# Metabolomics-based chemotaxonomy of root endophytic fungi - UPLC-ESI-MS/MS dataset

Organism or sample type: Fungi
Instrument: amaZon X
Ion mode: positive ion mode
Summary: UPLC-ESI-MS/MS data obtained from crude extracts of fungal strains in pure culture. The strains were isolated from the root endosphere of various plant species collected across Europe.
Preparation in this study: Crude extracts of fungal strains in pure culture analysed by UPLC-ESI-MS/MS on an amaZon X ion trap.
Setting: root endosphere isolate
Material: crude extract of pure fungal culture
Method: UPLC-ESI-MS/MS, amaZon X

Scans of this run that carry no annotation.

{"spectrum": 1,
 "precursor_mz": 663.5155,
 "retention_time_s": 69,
 "msms": {"336.1210": 0.190,"336.2505": 0.067,"337.9731": 0.074,"409.7759": 0.048,"409.9994": 0.076,"449.2733": 0.071,"473.8657": 0.085,"477.8792": 0.077,"478.9949": 0.046,"481.9283": 0.054,"485.0223": 0.070,"495.2799": 0.309,"496.3311": 0.158,"497.2020": 0.088,"509.9626": 0.048,"521.8038": 0.057,"526.9182": 0.051,"535.1156": 0.066,"549.2322": 0.285,"550.8359": 0.089,"551.2374": 0.794,"551.4763": 0.078,"552.3132": 0.237,"558.9648": 0.077,"576.8280": 0.063,"595.0929": 0.049,"600.1553": 0.071,"607.3559": 1.000,"608.2654": 0.206,"608.4872": 0.116,"616.8033": 0.064,"622.8655": 0.052,"624.9592": 0.048,"627.0179": 0.108,"643.7884": 0.129,"644.9943": 0.062}}

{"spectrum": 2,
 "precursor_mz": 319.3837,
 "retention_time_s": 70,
 "msms": {"136.9281": 0.068,"138.1156": 0.133,"147.0842": 0.054,"165.9592": 0.052,"180.9760": 0.105,"202.8345": 0.097,"204.9874": 0.194,"218.9276": 0.079,"226.1832": 0.053,"227.0844": 0.077,"227.8979": 0.066,"228.8710": 0.081,"230.9751": 0.353,"231.2911": 0.135,"231.9918": 0.078,"248.1159": 0.128,"248.9656": 0.162,"254.8966": 0.062,"258.0847": 0.241,"259.0215": 0.083,"261.2402": 0.070,"265.0087": 0.272,"266.0086": 0.153,"269.2913": 0.068,"270.8656": 0.061,"272.0845": 0.160,"274.9874": 0.062,"278.8987": 0.179,"281.8031": 0.064,"283.0639": 0.758,"283.8966": 0.135,"284.1496": 0.056,"288.0842": 0.171,"300.2093": 0.158,"301.0630": 1.000,"301.9133": 0.264}}

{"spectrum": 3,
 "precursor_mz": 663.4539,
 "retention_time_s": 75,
 "msms": {"291.0844": 0.046,"336.0132": 0.146,"354.0970": 0.054,"421.1593": 0.043,"449.2596": 0.079,"495.2885": 0.538,"496.2755": 0.118,"498.8492": 0.069,"500.3663": 0.067,"518.8032": 0.044,"519.3344": 0.052,"541.3799": 0.041,"549.2449": 0.241,"549.9951": 0.048,"551.3071": 0.680,"552.2672": 0.198,"552.4424": 0.062,"567.3522": 0.118,"579.7184": 0.042,"580.2466": 0.047,"599.7406": 0.057,"600.5847": 0.042,"605.9283": 0.040,"607.2986": 1.000,"607.5402": 0.057,"608.2158": 0.150,"608.4983": 0.100,"615.9434": 0.053,"626.7101": 0.046,"626.9968": 0.041,"628.1182": 0.050,"640.1229": 0.058,"643.9311": 0.080,"645.2190": 0.067,"646.0406": 0.044,"652.3418": 0.044}}

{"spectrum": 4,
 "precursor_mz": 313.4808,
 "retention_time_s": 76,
 "msms": {"109.0994": 0.572,"123.1070": 0.611,"125.9903": 0.266,"130.9907": 0.345,"137.0532": 0.155,"139.1735": 0.183,"151.0533": 0.117,"166.1160": 0.483,"168.9280": 0.450,"172.1450": 0.068,"173.1912": 0.151,"177.9912": 0.129,"194.9594": 0.739,"199.9063": 0.673,"217.0844": 0.132,"220.0216": 0.212,"226.0531": 0.499,"227.0210": 0.214,"228.0796": 0.068,"229.0842": 0.501,"239.1159": 0.222,"251.0681": 0.537,"262.9285": 0.331,"267.0563": 0.270,"268.2095": 0.407,"279.9284": 0.371,"281.1165": 0.297,"282.3025": 0.170,"293.9903": 0.367,"294.3062": 0.453,"294.9515": 0.304,"296.1212": 0.554,"296.3190": 1.000,"296.9592": 0.286,"297.2233": 0.088,"298.8960": 0.078}}

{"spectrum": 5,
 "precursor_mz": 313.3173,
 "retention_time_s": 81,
 "msms": {"108.9215": 0.070,"123.1136": 0.041,"125.0783": 0.363,"163.1777": 0.164,"168.9581": 0.054,"199.8968": 0.170,"201.0210": 0.082,"203.0489": 0.021,"204.0836": 0.071,"212.2717": 0.144,"216.8342": 0.115,"220.1462": 0.108,"226.8645": 0.058,"230.2660": 0.023,"240.0252": 0.240,"250.0491": 0.027,"252.9913": 0.379,"253.1949": 0.047,"253.9587": 0.082,"255.0529": 0.239,"257.0941": 0.413,"261.2608": 0.015,"267.1470": 0.145,"268.9272": 0.112,"269.9662": 0.408,"270.8342": 0.149,"277.0844": 0.286,"278.0778": 0.241,"281.0246": 0.283,"281.1875": 0.029,"293.3030": 0.217,"294.8029": 0.102,"295.0872": 0.225,"295.8956": 0.061,"296.3365": 1.000,"297.1922": 0.146}}

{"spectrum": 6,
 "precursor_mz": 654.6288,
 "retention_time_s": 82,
 "msms": {"196.1105": 0.296,"199.8076": 0.316,"210.0888": 1.000,"210.2591": 0.361,"355.9904": 0.196,"409.9943": 0.211,"441.1797": 0.417,"442.4395": 0.244,"444.3031": 0.268,"450.9807": 0.200,"459.8676": 0.210,"462.3985": 0.281,"463.9904": 0.252,"465.1156": 0.307,"490.7405": 0.233,"497.7408": 0.199,"508.0787": 0.293,"509.8310": 0.466,"520.9594": 0.245,"526.8030": 0.212,"527.1826": 0.240,"548.0844": 0.193,"565.2096": 0.347,"575.7092": 0.219,"575.9960": 0.198,"593.9667": 0.500,"607.6769": 0.247,"616.6661": 0.289,"619.6501": 0.315,"620.0884": 0.267,"625.9138": 0.230,"634.9367": 0.210,"635.7119": 0.352,"635.9003": 0.269,"637.0438": 0.320,"637.6781": 0.227}}

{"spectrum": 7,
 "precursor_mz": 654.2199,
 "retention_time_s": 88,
 "msms": {"196.1003": 0.608,"197.1652": 0.535,"210.0352": 0.665,"213.9907": 0.488,"214.2134": 0.662,"219.2097": 0.402,"263.0220": 0.386,"306.8031": 0.542,"337.1154": 0.441,"387.0220": 0.433,"415.1140": 0.762,"441.1583": 0.607,"446.8358": 0.740,"454.7405": 0.456,"462.0860": 0.476,"466.9593": 0.552,"501.9000": 0.421,"508.9755": 0.514,"514.9287": 0.427,"518.9593": 0.501,"520.9989": 0.412,"521.7406": 0.515,"526.5221": 0.426,"543.2097": 0.676,"551.3970": 0.640,"553.8364": 0.813,"559.1805": 0.377,"575.9037": 1.000,"584.5844": 0.394,"588.7095": 0.493,"600.8031": 0.402,"614.6783": 0.413,"623.9519": 0.556,"634.1227": 0.571,"634.8994": 0.406,"638.2721": 0.539}}

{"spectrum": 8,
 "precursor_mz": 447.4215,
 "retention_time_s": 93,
 "msms": {"166.9596": 0.011,"185.1177": 0.032,"186.0978": 0.027,"215.1217": 0.015,"249.0523": 0.019,"260.2405": 0.013,"276.0919": 0.019,"291.8700": 0.022,"293.7092": 0.012,"314.2116": 0.013,"324.7095": 0.017,"335.9909": 0.012,"344.0225": 0.026,"346.0854": 0.016,"348.1473": 0.017,"357.6800": 0.013,"360.0218": 0.015,"365.9906": 0.018,"369.8654": 0.012,"374.0528": 0.012,"377.2102": 0.032,"385.8970": 0.031,"387.3348": 0.011,"387.9908": 0.022,"389.2407": 0.012,"399.8967": 0.024,"402.0850": 0.012,"403.1425": 1.000,"403.7716": 0.019,"404.1755": 0.305,"405.1410": 0.117,"408.1156": 0.016,"416.2404": 0.025,"423.0215": 0.014,"430.0125": 0.024,"431.0936": 0.053}}

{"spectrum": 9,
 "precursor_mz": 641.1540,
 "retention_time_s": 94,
 "msms": {"196.1377": 1.000,"214.0695": 0.413,"216.9906": 0.327,"269.8968": 0.196,"314.2429": 0.626,"328.9906": 0.225,"341.1094": 0.201,"343.9908": 0.153,"368.3987": 0.192,"393.1479": 0.214,"409.1664": 0.193,"414.0217": 0.168,"427.2116": 0.689,"427.9926": 0.181,"452.9105": 0.163,"460.8675": 0.219,"462.9282": 0.163,"470.1363": 0.413,"487.4115": 0.234,"491.4911": 0.308,"494.5217": 0.221,"496.0218": 0.203,"497.7157": 0.165,"507.8968": 0.159,"527.1527": 0.376,"528.2784": 0.719,"535.4594": 0.164,"544.8655": 0.175,"558.0232": 0.153,"577.9031": 0.171,"580.8250": 0.458,"600.7403": 0.180,"604.9777": 0.321,"607.4279": 0.361,"623.4971": 0.281,"624.8268": 0.156}}

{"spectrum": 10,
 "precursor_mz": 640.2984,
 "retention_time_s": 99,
 "msms": {"196.0863": 1.000,"214.1231": 0.239,"315.2047": 0.299,"343.9912": 0.128,"371.8043": 0.094,"384.0841": 0.097,"427.1636": 0.219,"440.4595": 0.136,"465.0218": 0.130,"469.9297": 0.151,"495.8040": 0.138,"500.0219": 0.097,"500.2553": 0.208,"500.8658": 0.112,"504.8814": 0.172,"512.9907": 0.142,"519.4594": 0.116,"523.6837": 0.129,"527.2950": 0.427,"541.0601": 0.097,"555.2177": 0.097,"561.9594": 0.122,"566.9906": 0.123,"569.2430": 0.201,"574.8657": 0.106,"593.0010": 0.171,"594.9282": 0.115,"598.2128": 0.117,"601.7538": 0.149,"605.6154": 0.178,"612.1783": 0.122,"613.3028": 0.303,"620.9072": 0.099,"621.9279": 0.113,"622.2371": 0.155,"623.1378": 0.217}}

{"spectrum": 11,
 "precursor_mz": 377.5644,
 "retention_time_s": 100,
 "msms": {"125.1154": 0.087,"137.1770": 0.137,"143.0842": 0.083,"159.1867": 0.354,"163.0846": 0.128,"171.0336": 0.305,"182.9593": 0.146,"201.0842": 0.148,"206.9515": 0.354,"211.0866": 0.219,"223.1539": 0.210,"224.0497": 0.269,"237.0529": 0.171,"238.1092": 0.177,"250.0461": 0.192,"251.0993": 1.000,"251.1919": 0.129,"252.1563": 0.426,"255.1156": 0.140,"278.3027": 0.086,"283.9920": 0.139,"293.1823": 0.225,"294.9448": 0.234,"296.0218": 0.174,"318.1155": 0.187,"326.0533": 0.246,"327.9604": 0.137,"332.7435": 0.205,"333.1387": 0.308,"335.9905": 0.198,"339.8343": 0.202,"352.9907": 0.108,"355.9795": 0.215,"357.9930": 0.300,"359.0043": 0.174,"361.2755": 0.129}}

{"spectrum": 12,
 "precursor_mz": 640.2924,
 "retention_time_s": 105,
 "msms": {"193.8656": 0.183,"196.0851": 1.000,"214.1395": 0.426,"310.1704": 0.228,"339.1975": 0.145,"358.1781": 0.174,"361.0841": 0.136,"399.1544": 0.164,"427.2022": 0.594,"456.9455": 0.191,"471.5530": 0.158,"472.6783": 0.182,"478.0799": 0.187,"487.8722": 0.205,"488.0425": 0.221,"489.2125": 0.174,"527.2677": 0.619,"528.0532": 0.144,"528.2917": 0.216,"530.3967": 0.226,"531.9281": 0.156,"536.3029": 0.166,"552.0220": 0.318,"553.0844": 0.176,"563.8656": 0.280,"570.0696": 0.137,"603.3729": 0.158,"605.9313": 0.236,"607.6862": 0.287,"610.9600": 0.245,"612.2849": 0.484,"612.8344": 0.204,"615.9287": 0.155,"618.1780": 0.192,"622.8378": 0.169,"623.5956": 0.188}}

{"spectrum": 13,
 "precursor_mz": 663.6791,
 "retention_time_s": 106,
 "msms": {"274.9907": 0.049,"296.8969": 0.059,"319.0196": 0.101,"336.1471": 0.191,"362.9264": 0.066,"379.9914": 0.066,"382.0759": 0.088,"440.4592": 0.061,"442.2747": 0.060,"449.2090": 0.065,"450.2403": 0.051,"485.8726": 0.127,"495.2158": 0.467,"496.2193": 0.181,"497.1541": 0.102,"510.0533": 0.053,"510.9796": 0.064,"512.7344": 0.070,"518.1791": 0.050,"532.1747": 0.115,"534.7406": 0.069,"549.2239": 0.194,"549.5325": 0.054,"550.1999": 0.068,"551.2595": 1.000,"552.0325": 0.082,"552.3228": 0.291,"553.2399": 0.074,"602.6487": 0.052,"607.3367": 0.558,"608.3295": 0.312,"618.0955": 0.063,"632.1537": 0.073,"642.2416": 0.064,"644.7844": 0.111,"654.0561": 0.054}}

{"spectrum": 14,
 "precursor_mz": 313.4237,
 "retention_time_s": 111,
 "msms": {"123.0428": 0.121,"125.1180": 0.195,"165.1157": 0.262,"172.1136": 0.036,"181.0523": 0.088,"196.0076": 0.073,"211.0839": 0.059,"213.2099": 0.108,"219.1154": 0.104,"220.9580": 0.037,"222.0530": 0.151,"224.8034": 0.139,"225.7433": 0.113,"239.1626": 0.135,"243.1223": 0.086,"249.1154": 0.064,"252.9585": 0.037,"257.2457": 0.161,"258.0531": 0.115,"267.8336": 0.080,"268.0250": 0.172,"268.2163": 0.154,"270.0416": 1.000,"276.9278": 0.133,"281.9590": 0.149,"283.9282": 0.116,"284.2466": 0.066,"294.0359": 0.123,"295.0323": 0.088,"295.2752": 0.077,"295.8154": 0.160,"296.3537": 0.644,"297.3044": 0.164,"297.6814": 0.097,"298.0552": 0.059,"308.9978": 0.047}}

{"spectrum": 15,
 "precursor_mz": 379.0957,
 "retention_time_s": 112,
 "msms": {"128.9910": 0.258,"132.0838": 0.249,"159.0640": 0.583,"165.0532": 0.410,"171.1163": 0.381,"183.0534": 0.322,"195.0815": 0.434,"224.0219": 0.307,"225.2427": 0.478,"227.1281": 0.533,"251.1016": 0.686,"252.0931": 0.529,"254.3031": 0.643,"256.2094": 0.385,"257.1446": 0.457,"266.9907": 0.392,"276.9269": 0.544,"279.7414": 0.642,"283.1873": 0.452,"294.1781": 0.331,"312.9282": 0.257,"315.0216": 0.377,"316.0148": 0.388,"316.9779": 1.000,"318.9086": 0.281,"333.8359": 0.679,"334.1818": 0.261,"335.1083": 0.528,"355.9669": 0.425,"357.7721": 0.934,"358.2288": 0.413,"358.4235": 0.554,"359.0060": 0.492,"359.9904": 0.485,"360.9286": 0.491,"361.8552": 0.253}}

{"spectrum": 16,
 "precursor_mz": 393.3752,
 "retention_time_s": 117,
 "msms": {"120.9282": 0.245,"147.0844": 0.223,"158.9594": 0.216,"169.1731": 0.268,"195.0998": 0.362,"197.0882": 0.271,"199.0952": 0.199,"211.1012": 0.233,"212.1067": 0.278,"244.9280": 0.166,"251.0842": 0.145,"252.1224": 0.269,"268.2125": 1.000,"269.0361": 0.245,"271.1157": 0.220,"307.1799": 0.172,"309.1768": 0.297,"313.1469": 0.197,"321.0216": 0.161,"321.9593": 0.169,"328.8658": 0.235,"332.0200": 0.179,"333.0446": 0.363,"335.2275": 0.178,"345.6800": 0.194,"362.0722": 0.157,"369.9286": 0.280,"372.4387": 0.154,"373.0846": 0.211,"374.0049": 0.331,"374.9789": 0.318,"375.9122": 0.395,"376.0563": 0.242,"376.8825": 0.727,"378.2719": 0.205,"379.6806": 0.163}}

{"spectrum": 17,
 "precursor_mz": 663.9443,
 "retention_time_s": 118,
 "msms": {"227.9279": 0.067,"232.9281": 0.046,"306.9737": 0.051,"310.1049": 0.050,"336.1302": 0.263,"337.0425": 0.052,"449.1726": 0.063,"482.9284": 0.048,"489.8993": 0.045,"494.8369": 0.053,"495.2534": 0.354,"496.3469": 0.186,"497.2844": 0.050,"549.2756": 0.170,"549.8708": 0.054,"550.1858": 0.092,"551.3062": 0.788,"552.2739": 0.299,"552.6474": 0.060,"553.1757": 0.084,"578.9744": 0.078,"591.3031": 0.049,"594.9905": 0.046,"603.0433": 0.049,"607.2983": 1.000,"607.5854": 0.133,"607.9128": 0.073,"608.4052": 0.256,"608.7167": 0.060,"644.3379": 0.073,"644.7660": 0.122,"645.7521": 0.074,"646.6481": 0.153,"654.1471": 0.044,"654.4025": 0.047,"662.1833": 0.090}}

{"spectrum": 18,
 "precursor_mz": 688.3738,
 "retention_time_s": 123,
 "msms": {"226.9310": 0.258,"329.0215": 0.294,"344.1218": 0.372,"345.1422": 0.364,"350.0855": 0.244,"430.8972": 0.297,"438.1153": 0.273,"515.4607": 0.253,"516.2821": 0.451,"525.8657": 0.392,"533.1888": 0.421,"542.3975": 0.274,"560.9907": 0.425,"574.3331": 0.344,"578.8342": 0.261,"585.0843": 0.237,"590.7505": 0.540,"593.1156": 0.256,"601.9117": 0.290,"602.7094": 0.501,"613.2239": 0.244,"613.5550": 0.318,"615.2724": 0.347,"638.8965": 0.248,"641.2724": 0.251,"653.5220": 0.429,"657.5853": 0.339,"661.8658": 0.257,"664.2095": 0.590,"665.3657": 0.285,"669.0665": 0.287,"670.1908": 1.000,"670.3768": 0.302,"670.8929": 0.316,"671.2245": 0.636,"677.7150": 0.403}}

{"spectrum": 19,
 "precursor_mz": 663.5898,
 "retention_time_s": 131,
 "msms": {"226.0529": 0.081,"334.0656": 0.081,"336.1990": 0.228,"419.0668": 0.212,"427.2406": 0.075,"433.0846": 0.069,"441.1845": 0.080,"450.2370": 0.088,"482.7111": 0.078,"482.9945": 0.131,"495.2084": 0.313,"496.3462": 0.199,"515.4849": 0.093,"545.9595": 0.119,"549.4255": 0.204,"551.2533": 1.000,"551.5254": 0.078,"552.2610": 0.333,"553.3044": 0.114,"562.9393": 0.105,"576.8346": 0.076,"599.1021": 0.077,"599.6781": 0.070,"602.0552": 0.138,"607.2684": 0.668,"607.5115": 0.070,"608.2675": 0.419,"617.9528": 0.114,"618.9802": 0.083,"626.8299": 0.071,"627.7787": 0.108,"643.7472": 0.072,"644.1625": 0.087,"645.7833": 0.067,"652.9905": 0.081,"655.3351": 0.080}}

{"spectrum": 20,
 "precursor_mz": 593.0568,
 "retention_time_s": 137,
 "msms": {"341.3907": 0.149,"355.0353": 0.098,"377.9253": 1.000,"378.9239": 0.498,"379.9233": 0.117,"394.9892": 0.467,"395.9323": 0.365,"396.9910": 0.103,"412.9448": 0.619,"413.9480": 0.618,"414.9639": 0.137,"419.9593": 0.102,"431.2898": 0.174,"431.7812": 0.150,"431.9467": 0.156,"432.4364": 0.297,"432.7177": 0.102,"433.3260": 0.325,"433.6612": 0.126,"434.3613": 0.323,"434.8434": 0.192,"434.9913": 0.141,"436.3868": 0.107,"441.4701": 0.107,"455.3230": 0.185,"455.7489": 0.095,"456.1036": 0.265,"457.0051": 0.131,"475.4961": 0.443,"476.2280": 0.137,"476.7814": 0.176,"477.9223": 0.155,"478.0597": 0.107,"573.9613": 0.112,"574.3157": 0.104,"576.1892": 0.108}}

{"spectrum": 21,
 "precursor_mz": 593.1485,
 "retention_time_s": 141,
 "msms": {"377.9108": 1.000,"378.9194": 0.308,"394.0703": 0.152,"394.9237": 0.798,"395.9322": 0.571,"396.9647": 0.127,"411.9567": 0.198,"413.0356": 0.332,"413.9141": 0.423,"414.8652": 0.146,"431.0001": 0.104,"431.4001": 0.160,"431.8777": 0.158,"432.3197": 0.110,"432.7529": 0.129,"433.1048": 0.126,"433.4712": 0.245,"433.8376": 0.157,"434.9858": 0.149,"436.4770": 0.092,"440.9165": 0.113,"454.0382": 0.087,"454.8944": 0.113,"455.1641": 0.183,"455.5570": 0.134,"455.9063": 0.175,"456.2799": 0.121,"456.8632": 0.122,"457.1201": 0.155,"475.9442": 0.103,"476.7393": 0.096,"479.0495": 0.086,"519.0770": 0.113,"574.1476": 0.142,"575.4232": 0.117,"590.0532": 0.093}}

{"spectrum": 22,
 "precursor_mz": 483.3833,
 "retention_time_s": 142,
 "msms": {"160.0528": 0.039,"207.0224": 0.035,"251.0844": 0.059,"253.9402": 0.051,"262.0765": 0.032,"291.1778": 0.034,"300.9594": 0.036,"304.9967": 0.085,"333.0532": 0.037,"334.9594": 0.036,"347.8342": 0.051,"350.9284": 0.088,"369.0023": 0.046,"369.4219": 0.042,"380.0766": 0.281,"381.0336": 0.172,"382.0641": 0.045,"396.0347": 1.000,"396.9376": 0.285,"397.9338": 0.066,"398.2505": 0.032,"403.2407": 0.032,"407.1154": 0.049,"420.7418": 0.064,"424.0159": 0.075,"425.8727": 0.039,"435.8040": 0.040,"439.0540": 0.130,"449.0228": 0.053,"457.3364": 0.040,"459.2467": 0.048,"464.0010": 0.053,"467.0182": 0.051,"473.3630": 0.054,"473.9288": 0.113,"478.1167": 0.094}}

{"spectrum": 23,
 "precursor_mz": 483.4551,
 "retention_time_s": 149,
 "msms": {"164.9286": 0.024,"207.9570": 0.111,"243.0218": 0.032,"254.0515": 0.036,"274.0663": 0.032,"312.0845": 0.053,"332.8968": 0.027,"352.7341": 0.029,"353.2295": 0.034,"353.8976": 0.066,"355.9592": 0.036,"371.0845": 0.032,"380.0211": 0.519,"382.0111": 0.053,"386.9543": 0.041,"396.0363": 1.000,"397.0301": 0.247,"398.1055": 0.105,"410.2722": 0.029,"420.9280": 0.053,"421.9906": 0.024,"423.1154": 0.025,"431.9279": 0.037,"432.9669": 0.052,"436.0261": 0.035,"439.0710": 0.041,"439.3008": 0.031,"441.8654": 0.035,"445.8923": 0.036,"451.0905": 0.070,"464.1190": 0.026,"465.1106": 0.031,"465.8968": 0.049,"467.0852": 0.037,"467.8395": 0.043,"481.3030": 0.029}}

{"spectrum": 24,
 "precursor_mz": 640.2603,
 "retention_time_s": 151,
 "msms": {"196.0818": 1.000,"214.0974": 0.333,"308.0538": 0.186,"323.0843": 0.354,"339.0147": 0.217,"382.8345": 0.232,"383.9595": 0.355,"411.8360": 0.210,"427.2078": 0.362,"427.4399": 0.335,"433.9906": 0.194,"458.9597": 0.195,"461.1507": 0.381,"486.8277": 0.196,"498.8969": 0.358,"505.2411": 0.312,"515.8098": 0.253,"527.3508": 0.228,"533.9860": 0.268,"541.4601": 0.520,"543.8969": 0.181,"548.8655": 0.346,"570.9296": 0.199,"572.4592": 0.406,"576.9541": 0.206,"582.0135": 0.264,"588.7857": 0.234,"593.6786": 0.190,"595.0811": 0.394,"599.8223": 0.432,"600.5021": 0.208,"601.8733": 0.336,"602.9515": 0.228,"608.5228": 0.247,"622.0552": 0.275,"622.2957": 0.214}}

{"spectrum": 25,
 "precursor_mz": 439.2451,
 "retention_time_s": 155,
 "msms": {"171.1156": 0.162,"174.0061": 0.087,"191.2415": 0.131,"205.0831": 0.097,"216.9296": 0.094,"241.0754": 0.185,"243.2092": 0.120,"259.9926": 0.083,"270.1157": 0.091,"271.0785": 0.082,"307.0842": 0.140,"307.8148": 0.093,"309.1696": 0.166,"310.0958": 0.168,"313.2096": 0.108,"317.9907": 0.080,"337.0829": 0.213,"338.0268": 0.149,"338.9612": 0.215,"349.8057": 0.146,"354.9600": 0.123,"360.0600": 0.150,"366.1156": 0.120,"368.0842": 0.193,"377.0850": 0.638,"378.0652": 0.135,"379.8969": 0.115,"395.1006": 1.000,"396.3065": 0.104,"411.8985": 0.090,"416.6799": 0.226,"419.3037": 0.103,"419.8744": 0.228,"421.1140": 0.823,"422.0132": 0.097,"426.9902": 0.100}}

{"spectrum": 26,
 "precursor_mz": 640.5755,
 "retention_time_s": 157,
 "msms": {"196.0837": 1.000,"214.0365": 0.746,"340.1153": 0.173,"386.0228": 0.183,"390.0217": 0.240,"427.9164": 0.325,"428.1879": 0.152,"455.0529": 0.169,"459.5532": 0.270,"464.8967": 0.174,"469.9904": 0.149,"470.6828": 0.220,"491.9594": 0.141,"498.9216": 0.189,"509.8034": 0.174,"512.0222": 0.147,"514.9932": 0.234,"519.2662": 0.234,"519.8657": 0.175,"527.3315": 0.667,"528.2091": 0.163,"561.4592": 0.257,"561.9595": 0.228,"568.1469": 0.182,"591.3361": 0.335,"595.1414": 0.175,"603.6389": 0.158,"603.9557": 0.188,"609.9908": 0.272,"611.3072": 0.200,"612.3635": 0.164,"614.9284": 0.141,"617.3967": 0.225,"620.7784": 0.166,"620.9516": 0.161,"636.8970": 0.479}}

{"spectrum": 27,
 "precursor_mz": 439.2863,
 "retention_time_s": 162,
 "msms": {"212.0528": 0.071,"218.0843": 0.086,"254.8031": 0.089,"293.0775": 0.282,"308.9855": 0.103,"310.0530": 0.144,"314.0525": 0.061,"329.9273": 0.087,"337.0555": 0.175,"339.1826": 0.075,"348.9904": 0.066,"360.1726": 0.063,"373.8965": 0.080,"374.9285": 0.069,"377.0768": 1.000,"378.0608": 0.273,"378.2820": 0.107,"383.8237": 0.069,"387.0222": 0.065,"391.8031": 0.134,"393.9873": 0.071,"395.1240": 0.392,"396.1698": 0.119,"397.0845": 0.126,"399.9450": 0.066,"402.1035": 0.134,"406.0211": 0.063,"414.8970": 0.076,"420.0346": 0.320,"420.3013": 0.113,"420.6804": 0.075,"420.9769": 0.171,"422.1288": 0.186,"423.3117": 0.199,"429.1155": 0.119,"437.0289": 0.079}}

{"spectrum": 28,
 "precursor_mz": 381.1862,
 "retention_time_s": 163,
 "msms": {"146.9547": 0.342,"157.1154": 0.283,"158.0211": 0.139,"161.1156": 0.306,"171.1219": 0.248,"172.0811": 0.201,"175.0220": 0.235,"189.0703": 0.323,"198.9847": 0.210,"201.2343": 0.247,"211.9595": 0.297,"213.1467": 0.215,"217.0092": 0.361,"225.1156": 0.156,"249.9280": 0.160,"253.0728": 0.338,"255.1059": 0.516,"268.1779": 0.176,"272.0851": 0.158,"282.1784": 0.272,"282.9907": 0.259,"290.9593": 0.204,"309.1779": 0.135,"310.0530": 0.126,"317.0854": 0.237,"333.7725": 0.135,"334.1098": 0.374,"345.0312": 0.203,"346.0734": 0.169,"360.4319": 0.280,"362.3703": 0.279,"362.7812": 0.263,"363.0726": 1.000,"363.9596": 0.235,"364.1155": 0.186,"379.1116": 0.467}}

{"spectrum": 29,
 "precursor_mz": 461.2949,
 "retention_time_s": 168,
 "msms": {"216.9280": 0.079,"223.1156": 0.035,"251.1727": 0.048,"267.0214": 0.028,"275.9431": 0.068,"288.0879": 0.047,"310.0531": 0.058,"315.1470": 0.047,"327.9905": 0.026,"329.0844": 0.044,"354.9011": 0.046,"358.0735": 0.074,"378.9905": 0.024,"380.9907": 0.043,"398.1157": 0.118,"400.3027": 0.029,"401.0717": 0.037,"402.9975": 0.035,"406.0219": 0.058,"417.1133": 1.000,"418.2267": 0.167,"419.2623": 0.129,"420.7424": 0.040,"422.0842": 0.074,"424.8965": 0.036,"425.4004": 0.030,"439.0887": 0.035,"442.2980": 0.101,"442.8973": 0.068,"443.1386": 0.172,"443.2201": 0.040,"443.4493": 0.028,"444.0625": 0.052,"444.2535": 0.022,"445.2083": 0.059,"453.9907": 0.034}}

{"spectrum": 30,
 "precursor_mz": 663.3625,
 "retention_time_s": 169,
 "msms": {"336.1891": 0.148,"338.3040": 0.073,"353.2093": 0.083,"380.0536": 0.104,"400.7117": 0.076,"439.1533": 0.078,"451.1789": 0.109,"482.8664": 0.088,"491.0218": 0.109,"493.2094": 0.071,"495.2490": 0.498,"496.0867": 0.070,"497.0845": 0.109,"526.9597": 0.077,"549.2285": 0.107,"551.2475": 0.800,"552.2682": 0.491,"553.3341": 0.078,"561.9871": 0.112,"576.9594": 0.096,"603.2716": 0.071,"605.3348": 0.104,"607.2600": 1.000,"607.4880": 0.089,"608.1984": 0.099,"608.4222": 0.128,"617.9483": 0.093,"624.4302": 0.120,"625.6837": 0.101,"632.6616": 0.092,"643.8742": 0.142,"645.0553": 0.097,"645.2452": 0.095,"647.4594": 0.131,"648.5219": 0.090,"653.4327": 0.087}}

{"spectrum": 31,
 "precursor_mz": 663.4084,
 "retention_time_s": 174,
 "msms": {"266.0220": 0.082,"322.9278": 0.062,"336.1307": 0.149,"341.9910": 0.109,"361.1158": 0.072,"374.7722": 0.074,"398.0860": 0.071,"399.9595": 0.077,"404.9909": 0.060,"423.9913": 0.068,"428.9015": 0.095,"449.2145": 0.141,"481.1157": 0.092,"495.2814": 0.350,"497.3656": 0.067,"511.1160": 0.067,"523.5934": 0.123,"537.1158": 0.068,"544.9910": 0.071,"549.2076": 0.192,"550.2156": 0.093,"551.2106": 0.405,"551.3850": 0.346,"552.3246": 0.471,"570.2039": 0.070,"571.3030": 0.119,"587.7095": 0.062,"597.3345": 0.076,"607.3086": 1.000,"607.4856": 0.071,"608.2901": 0.129,"611.9591": 0.091,"625.5844": 0.065,"644.0167": 0.095,"644.9475": 0.072,"646.9698": 0.108}}

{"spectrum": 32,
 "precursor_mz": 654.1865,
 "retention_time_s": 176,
 "msms": {"186.9506": 0.210,"196.1418": 0.305,"210.1494": 1.000,"268.1256": 0.343,"335.1709": 0.220,"343.1162": 0.218,"357.1069": 0.217,"369.1156": 0.222,"397.9907": 0.300,"422.3344": 0.421,"427.2703": 0.269,"431.0842": 0.251,"459.0537": 0.222,"489.9513": 0.347,"490.9002": 0.329,"492.0530": 0.278,"505.2418": 0.260,"514.9531": 0.224,"519.3968": 0.229,"527.1449": 0.278,"537.1179": 0.281,"541.2261": 0.462,"550.5221": 0.241,"553.8979": 0.482,"557.1470": 0.220,"559.8977": 0.221,"560.8969": 0.243,"580.9919": 0.617,"591.1030": 0.436,"591.7722": 0.235,"599.4281": 0.303,"615.2096": 0.293,"626.1096": 0.289,"634.8955": 0.616,"635.1552": 0.370,"637.0297": 0.273}}

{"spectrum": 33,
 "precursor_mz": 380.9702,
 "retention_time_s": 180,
 "msms": {"109.1153": 0.084,"129.0807": 0.090,"139.0845": 0.085,"147.0918": 0.181,"157.9906": 0.099,"158.9906": 0.079,"171.0458": 0.275,"172.0458": 0.074,"175.0237": 0.223,"185.9446": 0.182,"189.0276": 0.270,"199.0609": 0.303,"199.9594": 0.120,"208.1157": 0.089,"217.0081": 0.520,"219.0216": 0.116,"225.1012": 0.095,"235.0835": 0.108,"254.1476": 0.130,"255.0531": 0.077,"277.1152": 0.114,"279.1471": 0.075,"283.0283": 0.223,"293.1156": 0.106,"293.9503": 0.093,"296.9594": 0.125,"317.0479": 0.275,"335.0399": 0.218,"335.9907": 0.083,"345.1711": 0.315,"345.9905": 0.077,"363.0533": 1.000,"363.3458": 0.170,"364.1051": 0.170,"364.2768": 0.172,"373.9905": 0.141}}

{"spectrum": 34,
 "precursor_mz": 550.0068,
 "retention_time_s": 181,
 "msms": {"224.0529": 0.360,"259.0219": 0.407,"263.1129": 0.339,"297.0502": 0.316,"297.9883": 0.366,"310.3030": 0.429,"312.0899": 1.000,"317.1016": 0.389,"332.1114": 0.265,"355.8029": 0.298,"368.0552": 0.384,"389.1252": 0.761,"395.7830": 0.407,"400.8921": 0.346,"403.2444": 0.323,"416.0832": 0.383,"418.2300": 0.301,"425.3971": 0.292,"428.0844": 0.485,"453.7841": 0.372,"467.0865": 0.393,"498.0843": 0.297,"500.3685": 0.287,"506.2407": 0.662,"507.9501": 0.502,"512.9999": 0.579,"514.1444": 0.351,"515.1493": 0.263,"516.1851": 0.425,"516.9595": 0.365,"529.8738": 0.270,"530.9904": 0.835,"531.1539": 0.327,"532.0205": 0.853,"532.8574": 0.679,"534.0153": 0.469}}

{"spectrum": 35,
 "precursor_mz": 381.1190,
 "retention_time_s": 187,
 "msms": {"111.1246": 0.057,"129.0529": 0.057,"143.0691": 0.059,"145.0900": 0.039,"147.0551": 0.131,"157.0527": 0.054,"160.9595": 0.047,"171.1271": 0.233,"171.9765": 0.051,"173.0072": 0.073,"174.9838": 0.191,"189.0438": 0.260,"193.0738": 0.053,"199.0204": 0.270,"199.2002": 0.102,"201.0797": 0.060,"207.0654": 0.054,"217.0461": 0.186,"219.0137": 0.062,"220.1782": 0.076,"225.0820": 0.060,"235.0960": 0.051,"242.0060": 0.057,"267.0958": 0.047,"283.0049": 0.126,"287.1469": 0.050,"310.2408": 0.070,"317.6788": 0.063,"326.9741": 0.046,"344.2108": 0.059,"345.0352": 0.421,"361.0534": 0.133,"362.0801": 0.069,"363.0867": 1.000,"364.0957": 0.124,"365.0423": 0.108}}

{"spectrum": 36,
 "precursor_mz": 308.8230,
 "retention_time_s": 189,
 "msms": {"177.0678": 0.933,"178.8657": 0.149,"195.9900": 0.066,"199.9223": 0.089,"202.9591": 0.066,"207.0743": 0.091,"207.8703": 0.057,"208.8905": 0.133,"210.0202": 0.056,"217.0837": 0.043,"222.1159": 0.080,"233.9271": 0.042,"238.0829": 0.042,"245.1270": 0.152,"246.9658": 0.152,"249.1782": 0.221,"249.9594": 0.120,"258.9905": 0.082,"260.9500": 0.237,"261.1537": 0.044,"261.7087": 0.083,"263.8968": 0.173,"273.9908": 0.078,"274.9235": 0.144,"276.0670": 0.063,"277.0210": 1.000,"279.0298": 0.070,"286.9593": 0.075,"288.9240": 0.160,"289.1150": 0.312,"291.0203": 0.147,"291.6783": 0.081,"292.1155": 0.047,"293.0927": 0.125,"293.8653": 0.065,"302.0217": 0.066}}

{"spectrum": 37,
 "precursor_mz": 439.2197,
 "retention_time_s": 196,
 "msms": {"152.9592": 0.204,"207.9289": 0.144,"246.0372": 0.143,"267.2094": 0.160,"275.0884": 0.282,"281.0325": 0.318,"291.0143": 0.187,"301.2120": 0.156,"305.0848": 0.179,"305.9591": 0.198,"315.0178": 0.131,"325.1124": 0.205,"338.0533": 0.134,"339.0314": 0.309,"339.9851": 0.152,"358.3670": 0.202,"361.1042": 0.132,"375.2728": 0.160,"376.1263": 0.190,"377.1194": 1.000,"377.9999": 0.121,"378.2012": 0.169,"379.6706": 0.123,"389.1781": 0.132,"391.9301": 0.179,"394.9929": 0.173,"395.1938": 0.400,"396.9727": 0.145,"402.9907": 0.139,"411.2300": 0.177,"413.8969": 0.288,"417.9906": 0.148,"420.0838": 0.474,"421.1818": 0.612,"422.0190": 0.442,"423.0352": 0.122}}

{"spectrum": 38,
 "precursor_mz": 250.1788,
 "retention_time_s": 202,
 "msms": {"107.0590": 0.132,"116.0352": 0.102,"117.1157": 0.027,"120.9596": 0.013,"126.1273": 0.074,"133.0915": 0.295,"141.1155": 0.037,"143.1774": 0.023,"144.1209": 0.022,"145.1782": 0.044,"148.0841": 0.053,"149.0709": 0.027,"162.1182": 0.114,"175.0731": 0.607,"176.0745": 0.401,"176.9903": 0.043,"180.0587": 0.036,"188.0750": 0.043,"189.0810": 0.070,"190.9593": 0.017,"193.0266": 0.034,"193.1846": 0.015,"200.0843": 0.032,"202.9860": 0.023,"204.0927": 0.263,"205.8969": 0.030,"219.9590": 0.023,"222.1209": 0.230,"229.9644": 0.100,"232.0315": 1.000,"232.1601": 0.123}}

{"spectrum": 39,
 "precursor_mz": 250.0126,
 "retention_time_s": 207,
 "msms": {"106.9288": 0.056,"111.0825": 0.128,"119.0844": 0.191,"123.0231": 0.264,"133.0719": 0.552,"135.0845": 0.399,"143.9489": 0.116,"145.1766": 0.067,"148.9276": 0.038,"161.1155": 0.102,"161.9548": 0.026,"172.9890": 0.046,"175.0411": 1.000,"176.1529": 0.871,"187.1152": 0.078,"188.1669": 0.352,"188.9896": 0.042,"189.1822": 0.045,"199.8653": 0.153,"203.0542": 0.449,"204.0648": 0.353,"207.8341": 0.133,"213.1472": 0.045,"216.9593": 0.069,"219.0221": 0.066,"222.0807": 0.246,"229.8650": 0.092,"230.9780": 0.114,"232.0639": 0.977,"233.0146": 0.117}}

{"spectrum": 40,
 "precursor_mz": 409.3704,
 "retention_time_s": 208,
 "msms": {"175.0848": 0.061,"214.0844": 0.047,"221.8345": 0.024,"230.9577": 0.024,"240.0805": 0.050,"251.0102": 0.046,"272.9593": 0.036,"274.0453": 0.025,"277.1043": 0.043,"279.0229": 0.075,"280.0544": 0.057,"283.0040": 0.025,"289.0662": 0.036,"307.0798": 0.185,"308.0343": 0.244,"309.0271": 0.145,"310.0204": 0.058,"315.3756": 0.042,"319.0902": 0.043,"336.0158": 0.028,"347.0855": 1.000,"348.1207": 0.146,"349.0939": 0.026,"350.0001": 0.044,"361.0531": 0.024,"365.1466": 0.541,"366.1180": 0.139,"367.0246": 0.025,"375.1780": 0.026,"377.8368": 0.024,"381.0428": 0.035,"381.2950": 0.024,"390.1027": 0.072,"391.0279": 0.178,"391.1787": 0.088,"392.1197": 0.066}}
